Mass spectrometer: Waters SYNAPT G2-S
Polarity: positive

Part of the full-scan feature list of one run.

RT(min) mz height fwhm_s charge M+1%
9.08 455.338 8.3e2 7 - -
9.08 1011.768 7.7e2 12 - -
9.08 635.458 7.0e2 9 - -
9.08 357.014 6.1e2 8 - -
9.10 904.678 1.2e3 11 - -
9.10 623.454 1.1e3 8 - -
9.10 527.241 1.0e3 17 - -
9.10 712.571 8.5e2 12 - -
9.10 722.498 7.7e2 8 - -
9.11 1013.771 1.2e3 22 - -
9.11 759.549 1.1e3 10 - -
9.11 733.514 1.0e3 11 - -
9.11 526.258 9.5e2 45 - -
9.11 318.280 7.6e2 38 - -
9.11 893.588 7.3e2 11 - -
9.14 911.659 1.0e3 32 - -
9.14 745.537 1.0e3 20 - -
9.14 149.024 1.0e3 38 - -
9.14 752.559 9.6e2 10 - -
9.14 792.527 9.3e2 12 - -
9.14 922.605 9.3e2 15 - -
9.14 618.424 9.2e2 23 - -
9.14 565.164 8.8e2 15 - -
9.14 545.201 8.6e2 10 - -
9.14 790.509 8.6e2 6 - -
9.14 766.561 8.2e2 9 - -
9.14 686.491 7.3e2 15 - -
9.14 556.407 6.9e2 15 - -
9.14 872.575 6.6e2 7 - -
9.14 376.322 6.3e2 16 - -
9.14 313.275 6.1e2 8 - -
9.16 695.022 1.1e3 34 - -
9.16 1035.780 9.8e2 36 - -
9.16 1016.744 9.3e2 13 - -
9.16 879.563 8.8e2 14 - -
9.16 538.255 7.4e2 17 - -
9.16 707.500 7.2e2 19 - -
9.16 951.618 7.1e2 19 - -
9.18 728.589 9.9e2 17 - -
9.18 732.491 9.7e2 10 - -
9.18 666.001 9.2e2 15 - -
9.18 592.936 7.2e2 19 - -
9.18 519.101 6.6e2 9 - -
9.19 1060.753 1.1e3 22 - -
9.19 970.645 1.1e3 13 - -
9.19 267.036 1.1e3 21 - -
9.19 1018.754 1.1e3 16 - -
9.19 637.393 1.1e3 15 - -
9.19 636.981 1.0e3 20 - -
9.19 748.496 9.5e2 6 - -
9.19 907.589 9.0e2 13 - -
9.19 1015.741 9.0e2 8 - -
9.19 761.494 8.9e2 9 - -
9.19 1166.836 8.6e2 19 - -
9.19 455.373 7.9e2 18 - -
9.19 782.502 7.3e2 8 - -
9.21 712.583 8.7e2 26 - -
9.23 760.558 1.2e3 18 - -
9.23 485.382 9.9e2 30 - -
9.23 304.264 9.1e2 20 - -
9.23 654.471 8.8e2 8 - -
9.23 593.439 8.6e2 13 - -
9.23 929.610 7.8e2 10 - -
9.23 592.220 7.0e2 9 - -
9.23 539.269 6.9e2 12 - -
9.23 225.007 6.6e2 6 - -
9.23 912.650 5.7e2 5 - -
9.24 630.257 8.9e2 19 - -
9.24 698.578 8.3e2 10 - -
9.24 626.501 8.0e2 12 - -
9.24 900.596 7.3e2 9 - -
9.24 982.785 6.8e2 5 - -
9.24 812.528 6.3e2 10 - -
9.26 766.537 1.2e3 18 - -
9.26 987.747 1.0e3 22 - -
9.26 621.957 9.8e2 13 - -
9.26 1080.808 9.4e2 11 - -
9.26 864.575 7.7e2 10 - -
9.28 733.507 1.2e3 7 - -
9.28 781.575 1.0e3 24 - -
9.28 666.003 9.5e2 16 - -
9.28 715.521 8.8e2 8 - -
9.28 826.538 8.1e2 14 - -
9.28 821.563 6.4e2 8 - -
9.30 817.587 9.4e2 10 - -
9.30 471.365 9.1e2 20 - -
9.30 614.490 9.1e2 6 - -
9.30 819.538 8.6e2 6 - -
9.30 1048.808 8.5e2 5 - -
9.30 863.568 8.2e2 11 - -
9.30 661.462 8.2e2 13 - -
9.30 869.565 8.0e2 16 - -
9.30 791.500 7.8e2 8 - -
9.30 625.448 7.5e2 21 - -
9.30 908.595 7.3e2 7 - -
9.31 831.595 1.1e3 7 - -
9.31 860.668 6.3e2 7 - -
9.31 908.708 5.9e2 11 - -
9.33 832.611 1.2e3 10 - -
9.33 654.553 9.9e2 26 - -
